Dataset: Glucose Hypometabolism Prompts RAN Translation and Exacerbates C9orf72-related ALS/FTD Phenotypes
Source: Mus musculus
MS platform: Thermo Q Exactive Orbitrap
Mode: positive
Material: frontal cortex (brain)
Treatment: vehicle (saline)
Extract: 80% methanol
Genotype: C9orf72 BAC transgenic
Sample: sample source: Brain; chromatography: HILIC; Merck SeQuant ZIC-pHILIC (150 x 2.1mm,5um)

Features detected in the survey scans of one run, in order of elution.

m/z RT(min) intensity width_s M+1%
451.165 11.37 1.7e5 9 -
185.091 11.37 1.5e5 13 -
202.122 11.37 1.1e5 376 -
206.077 11.37 8.8e4 64 -
345.082 11.37 7.7e4 13 -
194.084 11.39 2.8e5 55 -
326.094 11.39 2.0e5 9 -
251.068 11.39 1.3e5 19 -
306.128 11.39 1.1e5 11 -
145.068 11.39 1.1e5 6 -
98.060 11.39 9.2e4 17 -
291.154 11.39 7.5e4 7 -
232.139 11.39 7.1e4 18 -
135.055 11.39 4.9e4 37 -
117.065 11.39 2.9e4 6 -
177.032 11.41 1.3e5 19 -
345.139 11.41 1.1e5 17 -
790.099 11.41 6.0e4 4 -
559.093 11.41 5.7e4 7 -
115.063 11.41 5.3e4 55 -
134.038 11.43 2.8e5 4 -
527.156 11.43 1.3e5 12 -
178.008 11.43 1.2e5 11 -
206.047 11.43 9.4e4 9 -
460.191 11.43 7.3e4 8 -
228.231 11.43 5.6e4 11 -
194.048 11.43 5.3e4 6 -
311.097 11.43 5.0e4 14 -
76.021 11.43 4.1e4 15 -
459.184 11.43 2.9e4 12 -
248.096 11.43 2.4e4 7 -
138.074 11.45 2.1e5 34 -
318.201 11.45 2.1e5 11 13
522.201 11.45 1.8e5 14 16
115.094 11.45 1.2e5 380 -
305.116 11.45 6.5e4 5 -
127.061 11.45 6.5e4 30 -
204.133 11.45 6.3e4 6 -
194.102 11.45 5.5e4 25 -
410.175 11.45 2.5e4 7 -
633.232 11.45 2.2e4 9 -
306.074 11.47 3.4e5 26 15
323.100 11.47 1.9e5 20 -
233.158 11.47 1.7e5 13 -
281.097 11.47 1.4e5 11 -
431.071 11.47 1.0e5 11 -
218.113 11.47 9.3e4 19 -
638.211 11.47 7.4e4 9 -
128.081 11.47 5.3e4 9 -
134.054 11.47 5.1e4 9 -
264.046 11.47 4.1e4 8 -
273.118 11.48 2.4e5 13 -
142.122 11.48 2.3e5 380 -
104.107 11.48 2.3e5 54 -
115.069 11.48 1.6e5 85 -
124.058 11.48 1.2e5 380 -
259.091 11.48 1.1e5 9 -
440.132 11.48 1.1e5 11 -
84.080 11.48 1.0e5 6 -
213.093 11.48 8.4e4 31 -
173.128 11.48 8.2e4 22 -
201.086 11.48 7.9e4 7 -
143.081 11.48 6.4e4 8 -
184.096 11.48 4.1e4 9 -
212.958 11.48 2.8e4 5 -
298.100 11.50 3.0e5 11 -
111.055 11.50 2.2e5 36 -
275.134 11.50 1.7e5 9 -
115.050 11.50 1.6e5 9 -
306.940 11.50 9.6e4 5 -
89.059 11.50 9.4e4 14 -
156.026 11.50 8.0e4 9 -
139.050 11.50 6.8e4 13 -
254.044 11.50 6.7e4 6 -
162.021 11.50 6.1e4 12 -
356.031 11.50 5.7e4 8 -
176.102 11.50 5.7e4 28 -
322.069 11.50 5.5e4 20 -
387.068 11.50 5.3e4 7 -
152.081 11.50 5.1e4 366 -
70.029 11.50 2.5e4 7 -
285.118 11.52 3.3e5 13 9
288.118 11.52 1.7e5 13 -
308.075 11.52 1.6e5 15 -
184.066 11.52 1.4e5 17 -
267.081 11.52 1.4e5 7 -
130.045 11.52 1.1e5 7 -
323.029 11.52 7.6e4 5 -
328.124 11.52 7.0e4 20 -
268.955 11.52 6.5e4 5 -
308.066 11.52 6.3e4 20 -
292.113 11.52 4.8e4 8 -
114.093 11.52 3.0e4 11 -
234.146 11.54 3.7e5 13 -
277.115 11.54 2.0e5 8 -
262.139 11.54 8.9e4 9 -
112.112 11.54 6.5e4 400 -
247.128 11.54 5.5e4 11 -
442.183 11.54 5.5e4 8 -
153.065 11.54 5.0e4 38 -
408.088 11.56 3.4e5 7 -
203.052 11.56 2.3e5 11 -
297.033 11.56 2.0e5 7 -
422.104 11.56 1.7e5 8 -
242.062 11.56 1.5e5 9 -
234.096 11.56 1.5e5 9 -
214.098 11.56 1.2e5 34 -
159.157 11.56 1.2e5 373 -
151.086 11.56 1.1e5 28 -
133.060 11.56 9.8e4 21 -
332.155 11.56 7.2e4 7 -
124.075 11.56 6.9e4 367 -
288.064 11.56 6.9e4 19 -
190.976 11.56 6.8e4 12 -
144.979 11.56 2.0e4 9 -
233.076 11.58 3.0e5 11 -
112.999 11.58 1.5e5 13 -
198.096 11.58 1.3e5 17 -
444.236 11.58 1.3e5 15 -
380.128 11.58 9.5e4 7 -
176.091 11.58 7.7e4 13 -
366.113 11.58 5.8e4 5 -
213.086 11.58 5.0e4 9 -
610.181 11.58 4.6e4 57 -
487.205 11.58 4.5e4 12 -
255.057 11.60 2.1e5 8 -
276.154 11.60 1.9e5 12 -
244.078 11.60 1.7e5 8 -
249.107 11.60 1.6e5 12 -
308.104 11.60 1.1e5 10 -
215.093 11.60 7.8e4 28 -
198.168 11.60 7.7e4 32 -
438.052 11.60 6.8e4 8 -
178.070 11.60 5.7e4 12 -
186.033 11.60 5.5e4 30 -
124.112 11.60 5.5e4 71 -
161.117 11.60 5.2e4 43 -
261.107 11.60 5.1e4 8 -
319.160 11.60 4.8e4 6 -
89.071 11.60 4.7e4 51 -
120.055 11.60 4.5e4 112 -
252.107 11.60 4.1e4 10 -
416.070 11.62 2.6e5 8 -
219.097 11.62 2.1e5 21 -
241.030 11.62 1.9e5 12 -
289.078 11.62 1.5e5 11 -
247.139 11.62 1.4e5 10 -
323.108 11.62 1.0e5 6 -
520.180 11.62 7.3e4 13 -
142.049 11.62 5.7e4 12 -
271.032 11.62 5.4e4 7 -
112.039 11.62 5.2e4 89 -
154.026 11.62 4.3e4 8 -
292.101 11.64 2.3e5 19 -
142.019 11.64 2.1e5 11 -
449.108 11.64 1.2e5 13 -
108.080 11.64 9.3e4 387 -
337.123 11.64 9.1e4 7 -
446.045 11.64 8.8e4 12 -
557.089 11.64 7.9e4 6 -
258.144 11.64 6.2e4 10 -
249.143 11.64 5.9e4 12 -
285.068 11.64 5.2e4 11 -
318.128 11.64 4.8e4 25 -
269.106 11.64 3.7e4 24 -
263.053 11.64 3.5e4 18 -
228.026 11.66 2.2e5 8 -
250.050 11.66 2.1e5 12 -
183.052 11.66 1.7e5 13 -
325.091 11.66 1.2e5 11 -
508.169 11.66 6.3e4 17 -
175.118 11.66 3.5e4 11 -
559.156 11.68 3.8e5 13 22
172.060 11.68 3.0e5 12 -
565.081 11.68 2.6e5 8 -
331.088 11.68 1.1e5 7 -
184.082 11.68 8.9e4 7 -
261.193 11.68 6.1e4 16 -
587.063 11.68 5.3e4 8 -
187.107 11.68 4.8e4 22 -
590.126 11.68 4.3e4 8 -
607.037 11.68 3.5e4 6 -
181.096 11.68 3.3e4 19 -
205.034 11.70 3.5e5 16 -
343.011 11.70 1.6e5 12 -
706.100 11.70 1.5e5 7 -
263.086 11.70 1.1e5 12 -
466.019 11.70 9.2e4 10 -
137.065 11.70 7.5e4 30 -
315.157 11.70 6.7e4 12 -
146.165 11.70 5.4e4 10 -
128.081 11.70 4.9e4 15 -
212.148 11.70 4.8e4 24 -
213.123 11.70 4.7e4 21 -
218.149 11.70 4.5e4 7 -
395.160 11.70 4.3e4 20 -
235.912 11.70 3.6e4 16 -
191.163 11.70 3.0e4 13 -
231.133 11.70 2.8e4 10 -
305.026 11.72 3.1e5 13 -
143.023 11.72 1.5e5 15 -
290.145 11.72 1.4e5 10 -
170.096 11.72 7.5e4 359 -
179.981 11.72 6.2e4 29 -
205.118 11.72 6.2e4 12 -
130.061 11.72 4.7e4 12 -
161.070 11.72 3.8e4 15 -
156.101 11.72 3.8e4 23 -
259.128 11.72 3.6e4 7 -
268.102 11.74 3.7e5 30 -
562.093 11.74 1.5e5 11 -
335.134 11.74 1.1e5 13 28
443.081 11.74 8.8e4 15 -
142.017 11.74 5.6e4 12 -
132.071 11.74 5.0e4 16 -
327.007 11.74 5.0e4 23 -
536.163 11.74 5.0e4 376 -
94.052 11.74 4.7e4 98 -
136.112 11.74 4.5e4 25 -
134.081 11.74 4.4e4 55 -
170.081 11.74 4.3e4 359 -
284.090 11.74 3.9e4 10 -
319.123 11.74 3.6e4 6 -
163.125 11.74 3.5e4 64 -
154.049 11.74 2.8e4 11 -
293.105 11.74 2.6e4 10 -
278.079 11.76 8.9e4 11 -
184.066 11.76 5.9e4 11 -
120.966 11.76 3.9e4 29 -
185.990 11.76 3.5e4 12 -
163.139 11.76 3.1e4 9 -
251.184 11.76 3.0e4 11 -
450.126 11.76 2.9e4 9 -
302.062 11.78 3.6e5 17 10
260.052 11.78 2.2e5 12 -
513.063 11.78 1.9e5 10 -
163.053 11.78 9.4e4 145 -
116.107 11.78 8.7e4 367 -
199.180 11.78 8.4e4 42 -
535.045 11.78 6.7e4 11 -
654.081 11.78 6.7e4 9 -
174.076 11.78 5.6e4 36 -
227.060 11.78 4.6e4 24 -
233.914 11.78 4.4e4 18 -
477.039 11.78 4.2e4 11 -
270.147 11.78 3.7e4 16 -
97.039 11.78 3.7e4 374 -
147.070 11.78 3.5e4 35 -
140.081 11.78 3.5e4 368 -
119.060 11.78 3.5e4 21 -
213.159 11.78 3.4e4 16 -
142.015 11.78 3.3e4 10 -
310.131 11.78 2.9e4 6 -
472.137 11.78 2.8e4 13 -
252.072 11.80 3.4e5 10 -
284.052 11.80 1.9e5 16 -
195.122 11.80 1.8e5 64 -
311.115 11.80 1.5e5 23 -
274.067 11.80 1.5e5 12 -
455.057 11.80 8.7e4 12 -
195.005 11.80 5.7e4 5 -
596.076 11.80 4.8e4 6 -
126.102 11.80 3.2e4 13 -
147.055 11.80 2.6e4 10 -
98.984 11.83 3.1e5 12 -
116.010 11.83 2.8e5 12 -
248.052 11.83 2.8e5 10 -
372.044 11.83 2.4e5 13 -
214.047 11.83 2.1e5 10 -
262.091 11.83 9.1e4 30 -
306.057 11.83 8.8e4 12 -
212.086 11.83 8.8e4 6 -
115.039 11.83 7.3e4 12 -
133.105 11.83 6.4e4 366 -
150.075 11.83 5.6e4 9 -
133.049 11.83 5.3e4 13 -
544.057 11.83 4.6e4 6 -
364.062 11.83 4.6e4 15 -
132.082 11.83 3.9e4 6 -
131.117 11.83 3.2e4 9 -
138.066 11.83 2.8e4 15 -
175.107 11.83 2.8e4 15 -
230.230 11.83 2.8e4 11 -
108.068 11.83 2.5e4 9 -
202.070 11.85 3.2e5 10 -
190.047 11.85 2.8e5 11 -
345.033 11.85 8.7e4 9 -
136.021 11.85 2.8e4 11 -
394.026 11.87 1.1e5 15 -
167.048 11.87 5.2e4 52 -
230.101 11.87 5.0e4 9 -
320.073 11.87 4.5e4 9 -
156.065 11.87 4.3e4 33 -
174.033 11.87 2.9e4 7 -
172.096 11.87 2.8e4 17 -
134.071 11.87 2.8e4 15 -
238.091 11.89 1.6e5 22 -
336.021 11.89 1.1e5 13 -
165.113 11.89 5.1e4 303 -
324.044 11.89 3.9e4 18 -
425.020 11.89 3.8e4 6 -
380.111 11.89 3.8e4 19 -
329.003 11.89 3.5e4 25 -
153.076 11.89 2.8e4 9 -
322.024 11.89 2.3e4 10 -
253.007 11.91 2.2e5 17 -
261.119 11.91 1.2e5 17 -
400.242 11.91 9.7e4 38 -
250.997 11.91 9.6e4 17 -
162.123 11.91 3.8e4 33 -
209.020 11.91 2.9e4 6 -
252.107 11.91 2.8e4 10 -
174.112 11.91 2.8e4 9 -
256.164 11.91 2.7e4 6 -
684.253 11.93 1.0e5 25 -
396.159 11.93 5.1e4 19 -
259.092 11.93 4.3e4 8 -
204.122 11.93 4.1e4 287 -
252.143 11.93 4.0e4 24 -
277.095 11.93 3.5e4 17 -
333.139 11.93 2.9e4 10 -
266.086 11.93 2.7e4 15 -
701.095 11.95 9.8e4 12 -
346.125 11.95 7.8e4 12 -
323.108 11.95 6.9e4 11 -
177.086 11.95 6.8e4 21 -
374.005 11.95 4.3e4 6 -
370.050 11.95 3.3e4 6 -
217.987 11.95 3.0e4 7 -
317.073 11.97 2.3e5 12 -
198.044 11.97 2.2e5 13 -
255.063 11.97 2.2e5 11 -
172.115 11.97 2.1e5 27 -
230.042 11.97 1.3e5 19 -
206.065 11.97 1.2e5 11 -
568.136 11.97 8.3e4 12 -
245.056 11.97 6.4e4 10 -
134.049 11.97 6.2e4 17 -
120.080 11.97 5.3e4 367 -
135.041 11.97 4.8e4 14 -
269.073 11.97 4.8e4 12 -
115.050 11.97 3.8e4 40 -
330.984 11.97 3.0e4 7 -
198.027 11.99 3.3e5 12 -
157.060 11.99 2.4e5 14 -
250.091 11.99 1.9e5 11 -
292.113 11.99 1.7e5 17 -
74.023 11.99 1.2e5 12 -
257.088 11.99 8.3e4 14 -
272.979 11.99 6.5e4 12 -
198.018 11.99 6.0e4 8 -
209.058 11.99 4.7e4 14 -
304.078 11.99 4.1e4 12 -
184.027 11.99 4.1e4 8 -
339.055 11.99 3.9e4 12 -
339.069 11.99 3.2e4 10 -
389.059 11.99 3.2e4 11 -
106.049 12.01 3.1e5 16 -
187.071 12.01 2.2e5 11 -
262.138 12.01 1.7e5 11 -
182.063 12.01 1.1e5 12 -
177.052 12.01 1.1e5 13 -
582.059 12.01 9.0e4 12 -
241.985 12.01 8.1e4 11 -
228.122 12.01 4.9e4 53 -
176.961 12.01 4.6e4 16 -
289.078 12.01 4.2e4 8 -
244.081 12.01 3.4e4 16 -
212.031 12.01 3.3e4 10 -
119.060 12.01 3.1e4 334 -
175.071 12.03 2.7e5 16 13
276.013 12.03 2.0e5 11 -
199.034 12.03 1.6e5 13 -
122.027 12.03 1.4e5 20 -
304.160 12.03 1.4e5 12 -
285.120 12.03 1.4e5 25 -
217.081 12.03 1.4e5 12 -
254.031 12.03 9.5e4 10 -
297.980 12.03 8.7e4 10 -
564.096 12.03 8.3e4 12 -
193.081 12.03 8.1e4 14 -
346.046 12.03 7.4e4 12 -
127.086 12.03 6.5e4 360 -
260.033 12.03 6.4e4 13 -
223.089 12.03 5.7e4 12 -
156.026 12.03 5.6e4 12 -
162.021 12.03 4.5e4 23 -
389.130 12.03 4.4e4 18 -
182.081 12.03 4.3e4 22 -
273.118 12.03 4.3e4 10 -
279.117 12.03 3.8e4 35 -
235.992 12.03 3.6e4 22 -
267.096 12.03 3.6e4 12 -
349.116 12.03 3.4e4 19 -
375.060 12.03 3.4e4 10 -
311.097 12.03 2.9e4 8 -
330.071 12.05 3.4e5 19 11
276.154 12.05 1.5e5 12 -
166.086 12.05 1.2e5 143 -
290.133 12.05 1.2e5 12 -
